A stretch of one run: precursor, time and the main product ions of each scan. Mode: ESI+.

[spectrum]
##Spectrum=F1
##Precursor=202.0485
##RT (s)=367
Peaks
153.966/0.10
159.932/0.14
200.185/0.04
202.051/1.00

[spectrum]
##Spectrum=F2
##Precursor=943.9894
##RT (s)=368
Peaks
198.852/0.10
295.037/0.16
365.134/0.11
427.663/0.16
459.126/0.10
466.028/0.19
494.946/0.09
499.087/0.13
518.575/0.09
526.765/0.11
551.348/0.11
552.237/0.15
576.226/0.10
600.911/0.10
602.934/0.11
628.993/0.10
723.444/0.18
780.292/0.16
842.314/0.12
902.568/0.09
941.591/0.16
943.980/1.00

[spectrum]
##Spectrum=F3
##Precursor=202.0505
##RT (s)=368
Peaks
136.034/0.10
177.987/0.06
202.050/1.00

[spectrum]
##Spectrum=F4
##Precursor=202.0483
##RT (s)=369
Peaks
178.982/1.00

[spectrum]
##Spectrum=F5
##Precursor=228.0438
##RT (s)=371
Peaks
105.017/0.13
128.956/0.09
161.018/0.11
181.952/0.12
199.039/0.15
211.105/0.26
228.044/1.00

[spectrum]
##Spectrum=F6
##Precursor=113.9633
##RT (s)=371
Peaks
77.041/1.00
100.034/0.97
108.957/1.00

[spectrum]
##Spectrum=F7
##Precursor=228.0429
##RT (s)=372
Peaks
81.062/0.18
105.033/0.17
117.963/0.09
181.943/0.13
211.104/0.25
211.161/0.12
228.043/1.00

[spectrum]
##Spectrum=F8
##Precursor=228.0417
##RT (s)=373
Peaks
90.975/0.07
129.024/0.07
167.157/0.09
167.186/0.12
176.112/0.09
204.899/0.04
204.971/0.10
210.152/0.06
211.071/0.10
228.046/1.00

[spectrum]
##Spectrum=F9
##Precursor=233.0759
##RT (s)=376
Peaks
105.033/1.00
142.043/0.80
149.014/0.45
160.984/0.53
167.955/0.12
188.970/0.49
213.008/0.60
217.110/0.28

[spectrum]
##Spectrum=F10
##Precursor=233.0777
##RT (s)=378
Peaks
177.128/0.10
179.109/0.15
233.076/1.00

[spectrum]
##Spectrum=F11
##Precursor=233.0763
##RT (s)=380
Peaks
131.976/0.19
157.092/0.24
210.982/0.12
215.023/0.22
233.078/1.00

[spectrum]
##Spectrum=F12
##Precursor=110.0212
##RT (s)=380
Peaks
89.006/0.42
99.014/1.00
106.017/0.41

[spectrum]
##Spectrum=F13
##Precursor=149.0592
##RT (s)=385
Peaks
105.034/0.86
149.056/1.00

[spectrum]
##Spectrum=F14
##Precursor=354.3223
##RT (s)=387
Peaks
97.103/0.14
113.064/0.15
125.065/0.18
127.150/0.21
131.090/0.40
157.104/0.16
195.035/0.18
195.058/0.14
222.036/0.32
241.059/0.14
291.157/0.19
295.282/0.29
324.980/0.24
331.234/0.48
331.303/1.00
331.376/0.15
332.284/0.16
333.311/0.24
334.290/0.17
337.134/0.18
349.237/0.14
352.206/0.16

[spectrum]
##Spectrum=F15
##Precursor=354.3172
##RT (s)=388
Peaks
99.049/0.09
99.063/0.11
105.041/0.11
111.040/0.15
111.111/0.12
129.079/0.14
131.088/0.12
163.070/0.12
197.011/0.12
313.272/0.21
313.293/0.17
313.854/0.13
314.247/0.09
315.291/0.14
331.255/0.12
331.305/1.00
332.315/0.17
340.699/0.11
350.328/0.12
351.311/0.12
352.132/0.19
354.315/0.92

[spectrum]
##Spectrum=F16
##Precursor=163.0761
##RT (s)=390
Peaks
96.086/0.31
105.036/0.36
163.080/1.00

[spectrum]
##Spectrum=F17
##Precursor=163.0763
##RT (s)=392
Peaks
107.070/0.19
163.080/1.00

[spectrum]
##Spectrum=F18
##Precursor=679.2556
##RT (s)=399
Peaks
337.017/0.04
337.102/0.61
338.109/0.07
365.004/0.03
365.137/1.00
366.136/0.22
367.137/0.05

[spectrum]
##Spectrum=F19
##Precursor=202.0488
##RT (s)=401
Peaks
107.091/1.00
177.954/0.43
177.981/0.31
180.028/0.53

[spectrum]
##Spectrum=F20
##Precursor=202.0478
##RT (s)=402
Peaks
101.097/0.07
108.965/0.08
109.957/0.03
178.974/0.06
202.049/1.00

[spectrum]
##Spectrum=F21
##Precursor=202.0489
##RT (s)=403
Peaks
174.048/0.09
202.051/1.00

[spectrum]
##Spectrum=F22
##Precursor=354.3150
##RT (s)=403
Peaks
95.015/0.09
111.060/0.09
111.105/0.14
131.083/0.13
131.096/0.13
132.091/0.11
148.077/0.12
153.081/0.10
177.124/0.09
191.148/0.09
222.025/0.12
267.251/0.13
275.242/0.10
295.271/0.09
298.033/0.10
313.284/0.32
313.303/0.21
331.301/1.00
332.309/0.28
333.305/0.09
336.305/0.13
352.187/0.09

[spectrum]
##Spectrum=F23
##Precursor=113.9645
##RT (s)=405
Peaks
90.954/1.00

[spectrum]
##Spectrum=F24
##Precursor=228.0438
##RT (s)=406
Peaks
105.031/0.08
158.078/0.02
168.834/0.02
193.014/0.06
193.164/0.06
211.155/0.07
212.209/0.10
228.042/1.00

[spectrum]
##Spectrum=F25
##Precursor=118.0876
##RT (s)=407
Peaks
91.057/0.20
118.086/1.00

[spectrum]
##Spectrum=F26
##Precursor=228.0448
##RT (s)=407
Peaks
211.092/1.00

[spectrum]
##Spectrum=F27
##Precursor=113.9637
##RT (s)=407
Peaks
113.965/1.00
114.074/0.22
114.161/0.06

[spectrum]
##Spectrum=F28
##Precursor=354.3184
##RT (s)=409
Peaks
97.103/0.11
113.080/0.11
115.065/0.10
131.091/0.09
145.108/0.11
222.034/0.09
230.131/0.11
242.048/0.14
243.050/0.09
287.120/0.09
312.775/0.09
313.290/0.41
314.281/0.10
315.308/0.10
331.225/0.23
331.298/1.00
332.308/0.12
333.307/0.14
336.323/0.09
349.308/0.09
352.341/0.10
354.319/0.97

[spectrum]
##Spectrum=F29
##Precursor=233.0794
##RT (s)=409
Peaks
171.144/0.17
190.974/0.04
233.076/1.00

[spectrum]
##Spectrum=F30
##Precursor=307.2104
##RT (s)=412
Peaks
171.980/0.29
179.137/0.65
191.066/0.57
200.998/0.84
223.121/0.95
224.125/0.49
239.095/0.41
239.121/1.00
282.953/0.51

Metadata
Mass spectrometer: maXis
This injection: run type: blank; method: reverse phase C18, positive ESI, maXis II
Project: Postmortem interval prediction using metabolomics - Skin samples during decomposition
